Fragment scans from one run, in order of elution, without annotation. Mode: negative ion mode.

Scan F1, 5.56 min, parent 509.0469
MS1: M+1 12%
strong (>30%): 141.015
medium (5-30%): 506.824 328.979 310.932 305.026 286.969 263.014 246.987 223.023 218.003 183.034 181.008 59.017

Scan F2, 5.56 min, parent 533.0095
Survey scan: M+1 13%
strong (>30%): 368.976 328.981 286.972 246.978
medium (5-30%): 410.960 364.949 352.939 344.035 327.991 301.009 270.952 219.016 218.007 204.970 203.995 202.973 141.015 80.910

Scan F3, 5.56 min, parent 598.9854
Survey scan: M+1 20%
strong (>30%): 434.954 352.942
medium (5-30%): 516.960 410.988 328.981 270.943 246.975 141.018

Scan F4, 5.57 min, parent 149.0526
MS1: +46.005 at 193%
strong (>30%): 120.029 79.955 77.967 74.997 71.016 61.990 59.019

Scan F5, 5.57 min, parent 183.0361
strong (>30%): 59.014

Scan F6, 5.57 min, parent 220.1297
strong (>30%): 59.013

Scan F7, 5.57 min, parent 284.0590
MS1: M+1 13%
strong (>30%): 182.011 140.027 138.022 136.007 124.007 118.049 112.036 99.011 96.041 79.960 59.012
medium (5-30%): 158.052 121.992 109.000 89.020 80.970 73.037 44.998

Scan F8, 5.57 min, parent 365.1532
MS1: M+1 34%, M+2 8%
strong (>30%): 245.089 201.029 89.022
medium (5-30%): 294.901 227.084 217.101 213.109 188.935 158.064 157.080 130.070 118.054 102.023 99.004 78.961 74.020 72.010 59.016

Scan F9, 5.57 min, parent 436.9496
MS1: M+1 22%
strong (>30%): 310.930 228.934
medium (5-30%): 400.861 392.929 374.928 292.925 272.952 270.945 188.941 124.006 100.985

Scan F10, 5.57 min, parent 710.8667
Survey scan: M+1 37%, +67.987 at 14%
strong (>30%): 628.828 617.204 546.830 522.843 487.141 449.911 435.963 422.963 400.866 347.037 341.011 322.963 300.960 287.086 274.994 245.040 142.998 141.022

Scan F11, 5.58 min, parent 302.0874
strong (>30%): 61.988 59.014
medium (5-30%): 182.009 146.086 141.012 124.006 80.967

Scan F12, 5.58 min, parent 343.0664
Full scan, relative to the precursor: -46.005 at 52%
strong (>30%): 283.263
medium (5-30%): 307.169 255.940 228.129 211.035 191.005 175.039 155.000 118.055 113.030 99.025 96.005 83.052 79.953 78.959 61.991 59.013 45.002

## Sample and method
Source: Haliotis discus hannai
Acquired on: ABI Sciex 5600 TripleTOF
Acclimation: 30 °C for 62 days
Method: negative ion mode, HILIC
Treatment: 31 °C acute heat for 3 hours
Material: hepatopancreas
Sample: heat exposure: group H exposure to 31°C for 3hours; chromatography: HILIC; Acquity UPLC BEH Amide (100 x 2.1mm, 1.7µm)
Project: Metabolomics Adaptation of Juvenile Pacific Abalone Haliotis discus hannai to Heat Stress
